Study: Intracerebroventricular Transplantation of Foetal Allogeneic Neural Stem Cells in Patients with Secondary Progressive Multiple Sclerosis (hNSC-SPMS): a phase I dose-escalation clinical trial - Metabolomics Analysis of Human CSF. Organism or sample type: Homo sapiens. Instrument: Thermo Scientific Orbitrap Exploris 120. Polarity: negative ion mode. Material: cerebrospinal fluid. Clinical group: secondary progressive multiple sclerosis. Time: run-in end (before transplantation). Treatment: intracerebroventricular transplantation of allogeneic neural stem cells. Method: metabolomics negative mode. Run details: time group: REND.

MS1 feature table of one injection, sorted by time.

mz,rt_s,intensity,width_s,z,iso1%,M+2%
727.107,165,9.7e4,3,-,-,-
378.294,165,7.7e4,4,-,-,-
149.010,165,1.1e6,3,-,-,-
520.104,165,6.2e5,5,-,-,-
159.942,165,1.9e5,6,-,-,-
955.122,165,1.8e5,5,-,-,-
92.022,165,1.7e5,3,-,-,-
725.087,165,1.5e5,1,-,-,-
798.127,165,1.2e5,1,-,-,-
317.072,165,1.1e5,4,-,-,-
729.087,165,1.1e5,2,-,-,-
261.985,165,9.1e4,4,-,-,-
293.179,165,8.9e4,5,-,-,-
179.035,165,7.4e4,3,-,-,-
255.088,165,6.7e4,4,-,-,-
100.926,165,6.7e4,1,-,-,-
811.142,165,6.1e4,2,-,-,-
373.063,165,7.3e5,2,1,25,-
225.062,165,3.6e5,3,-,-,-
647.127,165,2.9e5,5,1,49,-
243.053,165,2.0e5,3,-,-,-
218.852,165,1.6e5,2,-,-,-
686.116,165,1.5e5,2,1,58,-
727.084,165,1.4e5,1,-,-,-
869.611,165,1.1e5,2,-,-,-
657.102,165,9.0e4,2,-,-,-
388.097,165,7.6e4,3,-,-,-
166.040,166,1.2e6,4,-,-,-
584.079,166,1.1e6,1,1,43,29
372.065,166,1.0e6,2,-,-,-
561.053,166,6.2e5,1,-,-,-
242.056,166,5.3e5,4,-,-,-
315.058,166,3.1e5,2,-,-,-
609.154,166,2.8e5,5,-,-,-
891.231,166,2.7e5,3,1,72,65
637.052,166,2.7e5,1,-,-,-
646.131,166,2.1e5,5,-,-,-
241.039,166,2.0e5,4,-,-,-
643.086,166,1.9e5,1,-,-,-
639.018,166,1.8e5,1,-,-,-
613.076,166,1.8e5,2,-,-,-
817.157,166,1.7e5,5,1,79,59
167.020,166,1.4e5,2,-,-,-
300.044,166,1.1e5,2,-,-,-
93.001,166,1.1e5,2,-,-,-
374.045,166,8.3e4,4,-,-,-
149.010,166,1.2e6,2,-,-,-
895.206,166,9.3e5,3,-,-,-
298.046,166,6.9e5,3,-,-,-
74.991,166,1.7e5,2,-,-,-
579.125,166,1.3e5,2,-,-,-
522.101,166,1.3e5,4,-,-,-
160.038,166,9.7e4,5,-,-,-
115.004,166,9.5e4,2,-,-,-
151.006,166,9.4e4,5,-,-,-
654.089,166,8.6e4,4,-,-,-
211.046,166,7.1e4,3,-,-,-
595.102,166,8.5e5,1,1,42,31
583.120,166,8.0e5,1,1,30,-
302.985,166,6.8e5,1,-,-,-
451.057,166,5.4e5,1,-,-,-
872.185,166,4.4e5,1,-,-,-
493.069,166,4.2e5,1,1,36,-
435.045,166,4.2e5,1,-,-,-
657.048,166,3.6e5,1,-,-,-
627.145,166,2.9e5,1,-,-,-
510.082,166,2.0e5,1,-,-,-
655.050,167,7.6e5,1,-,-,-
882.213,167,2.0e5,2,-,-,-
541.108,167,1.6e5,1,-,-,-
525.139,167,6.9e5,2,-,-,-
217.854,167,5.7e5,4,-,-,-
551.148,167,1.2e6,2,-,-,-
449.044,167,7.4e5,2,1,26,-
417.071,167,5.0e5,2,-,-,-
99.926,168,5.3e5,2,-,-,-
543.119,168,4.8e5,2,-,-,-
549.132,168,4.2e5,2,-,-,-
431.088,168,1.6e5,2,-,-,-
579.052,168,1.2e6,2,1,39,24
575.109,168,1.2e6,2,1,49,-
465.119,168,9.0e5,2,-,-,-
550.127,168,5.8e5,2,1,51,-
565.164,168,5.6e5,2,-,-,-
905.229,168,4.8e5,1,-,-,-
396.348,168,2.5e5,3,-,-,-
734.095,168,1.2e6,1,1,59,37
126.965,168,7.2e5,77,-,-,-
135.895,168,4.5e5,2,-,-,-
789.035,168,2.3e5,1,-,-,-
357.105,169,3.0e5,3,-,-,-
301.023,169,2.7e5,2,-,-,-
135.971,169,2.2e5,3,-,-,-
891.231,169,1.9e5,2,-,-,-
160.937,169,3.6e5,6,-,-,-
587.339,169,2.6e5,3,-,-,-
372.121,169,2.3e5,2,-,-,-
373.117,169,1.7e5,2,-,-,-
716.524,169,9.8e5,1,1,38,-
774.544,169,7.0e5,2,1,62,-
742.540,169,5.6e5,1,1,44,-
283.264,169,5.0e5,2,-,-,-
613.541,169,3.7e5,1,-,-,-
599.060,169,3.1e5,1,-,-,-
818.591,169,3.1e5,1,-,-,-
817.579,169,2.9e5,3,-,-,-
512.362,169,2.8e5,2,-,-,-
427.200,169,2.6e5,1,-,-,-
611.383,169,2.5e5,2,-,-,-
407.266,169,2.5e5,1,-,-,-
299.099,169,2.3e5,2,-,-,-
752.560,169,2.0e5,1,-,-,-
441.263,169,2.0e5,2,-,-,-
803.564,169,2.0e5,2,-,-,-
417.341,169,1.9e5,2,-,-,-
293.179,169,1.6e5,2,-,-,-
351.203,169,1.2e5,2,-,-,-
372.276,169,1.1e6,2,1,25,-
255.233,169,8.9e5,2,1,20,-
519.391,169,8.8e5,2,1,46,-
766.539,169,8.1e5,2,1,36,-
533.352,169,5.7e5,1,-,-,-
731.067,169,5.4e5,1,-,-,-
239.077,169,5.4e5,2,-,-,-
473.385,169,5.1e5,1,-,-,-
453.271,169,4.8e5,2,-,-,-
724.529,169,4.8e5,1,-,-,-
700.529,169,4.2e5,1,-,-,-
750.544,169,3.7e5,2,-,-,-
593.373,169,3.6e5,1,-,-,-
443.242,169,3.6e5,3,-,-,-
88.004,169,2.2e5,3,-,-,-
579.357,169,2.1e5,1,-,-,-
387.097,169,2.1e5,4,-,-,-
788.545,169,2.0e5,5,-,-,-
953.123,169,2.0e5,2,1,92,-
893.230,169,1.8e5,2,-,-,-
449.061,169,1.6e5,2,-,-,-
845.612,169,1.4e5,2,-,-,-
733.065,169,1.3e5,2,-,-,-
468.289,169,1.3e5,2,-,-,-
136.892,170,1.1e6,4,-,-,-
659.027,170,8.4e5,2,-,-,-
265.148,170,4.8e5,4,-,-,-
136.863,170,3.8e5,7,-,-,-
431.033,170,3.1e5,3,-,-,-
326.188,170,2.7e5,1,-,-,-
312.172,170,2.6e5,2,-,-,-
161.046,170,2.4e5,3,-,-,-
101.024,170,2.1e5,3,-,-,-
159.942,170,2.1e5,2,-,-,-
536.381,170,1.5e5,2,-,-,-
660.027,170,6.2e5,2,1,53,-
923.399,170,3.0e5,1,1,73,84
125.900,170,1.7e5,2,-,-,-
785.054,170,6.4e5,2,1,60,75
279.233,170,6.0e5,2,1,31,-
613.076,171,4.2e5,2,-,-,-
595.102,171,3.8e5,4,-,-,-
636.128,171,3.3e5,1,-,-,-
221.121,171,2.5e5,2,-,-,-
423.074,171,2.4e5,2,-,-,-
65.015,171,2.3e5,3,-,-,-
741.101,171,1.9e5,1,-,-,-
92.021,171,4.6e5,1,-,-,-
537.078,171,4.3e5,3,-,-,-
166.994,171,2.3e5,3,-,-,-
664.105,171,2.5e5,1,-,-,-
285.065,171,1.3e6,2,-,-,-
315.058,171,1.3e6,2,-,-,-
317.072,171,1.2e6,2,-,-,-
241.039,171,1.1e6,2,-,-,-
359.084,171,9.9e5,2,-,-,-
777.359,171,6.3e5,1,-,-,-
227.022,171,5.8e5,2,-,-,-
625.166,171,4.5e5,2,-,-,-
663.104,171,2.6e5,3,-,-,-
373.045,172,1.2e6,2,-,-,-
141.017,172,8.2e5,2,-,-,-
225.062,172,7.4e5,1,-,-,-
99.926,172,6.3e5,4,-,-,-
93.001,172,5.8e5,2,-,-,-
74.990,172,5.7e5,2,-,-,-
300.044,172,4.4e5,2,-,-,-
571.513,172,3.7e5,1,-,-,-
595.156,172,3.5e5,1,-,-,-
127.001,172,3.4e5,3,-,-,-
214.859,172,2.2e5,2,-,-,-
804.106,172,5.6e5,4,-,-,-
136.863,172,3.9e5,3,-,-,-
723.108,172,3.1e5,2,-,-,-
132.868,172,1.1e6,15,-,-,-
300.026,172,8.2e5,1,-,-,-
551.148,172,8.1e5,2,-,-,-
301.023,172,7.2e5,1,-,-,-
931.130,172,6.5e5,3,1,51,34
597.081,172,5.7e5,2,-,-,-
374.045,172,5.1e5,2,-,-,-
705.340,172,4.4e5,1,-,-,-
859.092,172,4.3e5,3,1,61,-
739.103,172,3.0e5,4,-,-,-
449.043,172,4.1e5,2,-,-,-
672.100,172,4.0e5,1,-,-,-
672.155,172,3.7e5,1,-,-,-
725.105,172,3.2e5,2,-,-,-
806.104,172,3.0e5,2,-,-,-
733.065,172,2.9e5,2,-,-,-
180.034,172,2.2e5,6,-,-,-
505.122,172,1.9e5,2,-,-,-
611.133,173,5.9e5,2,1,56,-
930.133,173,6.1e5,2,-,-,-
857.093,173,5.6e5,2,1,81,-
929.133,173,5.3e5,3,-,-,-
135.895,173,2.7e5,2,-,-,-
136.892,173,9.9e5,1,-,-,-
511.359,173,8.0e5,2,-,-,-
120.032,173,3.3e5,2,-,-,-
159.943,173,1.9e5,1,-,-,-
732.067,174,3.1e5,4,-,-,-
161.046,174,2.5e5,20,-,-,-
821.116,174,2.3e5,2,1,65,-
236.096,174,2.1e5,15,-,-,-
617.482,174,1.9e5,1,-,-,-
579.358,174,1.2e5,6,-,-,-
253.217,174,4.7e5,2,-,-,-
593.373,174,3.7e5,2,-,-,-
700.529,174,3.2e5,1,-,-,-
520.394,174,2.9e5,3,-,-,-
465.307,174,2.1e5,3,-,-,-
794.570,174,1.6e5,1,1,76,-
597.368,174,1.5e5,2,-,-,-
807.102,174,1.1e5,2,-,-,-
135.042,174,1.0e5,1,-,-,-
467.287,174,1.1e6,3,1,25,-
701.521,174,6.7e5,1,1,59,-
611.329,174,2.1e5,2,-,-,-
611.384,174,2.0e5,2,-,-,-
778.576,174,1.7e5,2,-,-,-
227.202,174,1.5e5,2,-,-,-
740.524,174,1.2e5,2,-,-,-
864.576,174,1.2e5,2,-,-,-
774.544,174,1.1e6,2,1,36,10
473.385,174,9.0e5,2,1,30,-
742.540,174,8.5e5,2,1,50,-
533.352,174,8.2e5,2,1,27,-
283.264,174,7.7e5,3,-,-,-
427.200,174,7.6e5,1,-,-,-
585.510,174,6.6e5,2,1,21,-
627.521,174,6.3e5,1,1,37,-
80.917,174,6.2e5,48,-,-,-
613.541,174,5.8e5,2,1,26,-
724.529,174,4.4e5,2,1,57,-
701.503,174,4.4e5,1,-,-,-
407.266,174,4.3e5,2,-,-,-
449.258,174,4.3e5,2,-,-,-
845.617,174,4.3e5,2,1,51,-
750.544,174,4.2e5,2,1,46,-
803.662,174,3.8e5,2,1,63,-
748.528,174,3.8e5,2,1,42,-
752.560,174,3.7e5,2,1,39,-
583.494,174,3.5e5,2,-,-,-
792.555,174,3.4e5,2,1,53,-
805.105,174,3.1e5,4,-,-,-
326.188,174,2.9e5,4,-,-,-
726.544,174,2.6e5,2,-,-,-
727.548,174,2.0e5,1,1,57,-
551.363,174,1.9e5,1,-,-,-
698.513,174,1.7e5,2,-,-,-
261.985,174,1.3e5,3,-,-,-
340.204,174,1.2e5,5,-,-,-
171.103,174,1.1e5,4,-,-,-
539.326,174,7.8e4,2,-,-,-
955.121,175,1.8e5,7,-,-,-
103.040,175,1.5e5,4,-,-,-
597.510,175,1.0e5,1,-,-,-
609.510,175,3.9e5,1,-,-,-
537.078,175,2.7e5,2,-,-,-
128.035,175,1.8e5,2,-,-,-
594.376,175,1.6e5,2,-,-,-
163.040,175,1.6e5,2,-,-,-
254.221,175,1.0e5,2,-,-,-
257.176,175,8.2e4,2,-,-,-
242.176,175,6.6e4,2,-,-,-
279.233,175,9.5e5,1,1,28,-
239.077,175,6.8e5,4,1,10,-
613.076,175,3.2e5,3,1,46,-
431.033,175,2.7e5,3,-,-,-
103.004,175,1.6e5,3,-,-,-
134.047,175,1.3e5,6,-,-,-
898.152,175,1.3e5,2,-,-,-
569.329,175,1.2e5,1,-,-,-
115.004,175,1.2e5,2,-,-,-
451.292,175,1.0e5,3,-,-,-
371.066,175,9.1e5,2,1,23,-
132.868,175,9.0e5,8,-,-,-
748.147,175,6.5e5,1,1,55,41
929.133,175,6.2e5,4,1,83,94
297.153,175,4.7e5,14,1,25,-
136.863,175,2.9e5,1,-,-,-
587.339,175,2.5e5,2,-,-,-
275.054,175,2.3e5,2,-,-,-
803.085,175,2.2e5,1,-,-,-
739.103,175,1.9e5,1,-,-,-
954.123,175,1.8e5,6,-,-,-
88.004,175,1.7e5,9,-,-,-
788.545,175,1.6e5,4,-,-,-
957.152,175,1.4e5,2,-,-,-
441.263,175,1.4e5,2,-,-,-
419.152,175,1.2e5,2,-,-,-
956.151,175,1.1e5,4,-,-,-
115.040,175,1.1e5,2,-,-,-
663.104,175,1.1e5,3,-,-,-
179.035,175,9.9e4,6,-,-,-
357.105,175,9.7e4,2,-,-,-
107.923,175,9.3e4,6,-,-,-
269.212,175,8.5e4,2,-,-,-
299.081,175,7.7e4,3,-,-,-
359.084,175,7.7e4,2,-,-,-
572.112,176,8.7e5,5,-,-,-
574.108,176,5.1e5,4,-,-,-
135.895,176,4.8e5,1,-,-,-
524.112,176,3.7e5,4,-,-,-
536.381,176,2.3e5,3,-,-,-
137.892,176,1.9e5,1,-,-,-
870.187,176,1.3e5,2,-,-,-
584.138,176,1.1e5,2,-,-,-
526.110,176,1.0e5,3,-,-,-
576.106,176,9.8e4,3,-,-,-
161.914,176,9.4e4,6,-,-,-
179.056,176,8.6e4,6,-,-,-
327.254,176,7.3e4,1,-,-,-
449.294,176,1.7e5,9,-,-,-
882.083,176,1.0e5,2,1,88,-
881.084,176,1.0e5,1,-,-,-
84.951,176,8.8e4,7,-,-,-
535.413,176,8.2e4,6,-,-,-
393.278,176,8.0e4,4,-,-,-
779.563,176,7.2e4,4,-,-,-
392.317,176,6.6e4,6,-,-,-
136.863,177,2.2e5,3,-,-,-
93.021,177,1.2e5,2,-,-,-
425.071,177,1.1e5,6,-,-,-
502.088,177,9.4e4,3,-,-,-
805.579,177,8.4e4,7,-,-,-
844.607,177,2.9e5,8,-,-,-
688.113,177,2.0e5,2,1,47,-
838.161,177,2.0e5,2,1,60,43
868.607,177,2.0e5,8,-,-,-
424.074,177,8.5e4,5,-,-,-
811.142,177,8.1e5,2,1,79,88
731.067,177,4.5e5,2,-,-,-
821.117,177,4.0e5,2,1,73,49
595.102,177,3.0e5,2,-,-,-
861.089,177,2.3e5,2,-,-,-
596.102,177,2.1e5,2,1,56,-
733.065,177,1.8e5,2,1,42,-
631.079,177,1.6e5,1,-,-,-
723.107,177,1.5e5,1,-,-,-
655.123,177,1.4e5,1,-,-,-
523.062,177,1.2e5,2,-,-,-
725.105,177,1.1e5,2,-,-,-
633.076,177,9.2e4,1,-,-,-
886.110,177,8.2e4,1,-,-,-
846.619,177,6.7e4,2,-,-,-
794.548,177,6.4e4,2,-,-,-
685.116,177,1.2e6,3,1,54,41
857.093,177,5.6e5,2,1,66,82
500.090,177,4.6e5,5,-,-,-
377.290,177,2.3e5,4,-,-,-
597.082,177,2.2e5,2,1,59,-
902.522,177,1.4e5,6,-,-,-
772.187,177,1.2e5,4,-,-,-
640.129,177,1.1e5,3,-,-,-
343.171,177,1.1e5,6,-,-,-
884.112,177,1.1e5,2,-,-,-
375.025,177,7.2e4,4,-,-,-
775.164,177,7.0e4,2,-,-,-
511.108,178,8.4e5,1,1,40,62
535.153,178,5.8e5,1,1,36,18
391.315,178,5.2e5,7,-,-,-
816.576,178,4.8e5,8,-,-,-
417.341,178,3.3e5,6,-,-,-
773.205,178,2.3e5,4,-,-,-
761.581,178,1.3e5,5,-,-,-
797.165,178,1.1e5,4,-,-,-
225.008,178,1.1e5,6,-,-,-
329.288,178,9.2e4,3,-,-,-
485.271,178,9.2e4,3,-,-,-
372.304,178,7.6e4,1,-,-,-
599.115,178,7.4e4,3,-,-,-
655.069,178,6.6e4,2,-,-,-
748.166,178,1.3e6,4,1,51,18
803.107,178,7.8e5,6,-,-,-
953.123,178,3.0e5,5,-,-,-
815.138,178,2.7e5,3,1,49,-
726.142,178,2.1e5,3,-,-,-
854.591,178,1.7e5,6,-,-,-
778.560,178,1.4e5,4,-,-,-
869.165,178,1.3e5,5,-,-,-
654.144,178,1.3e5,2,-,-,-
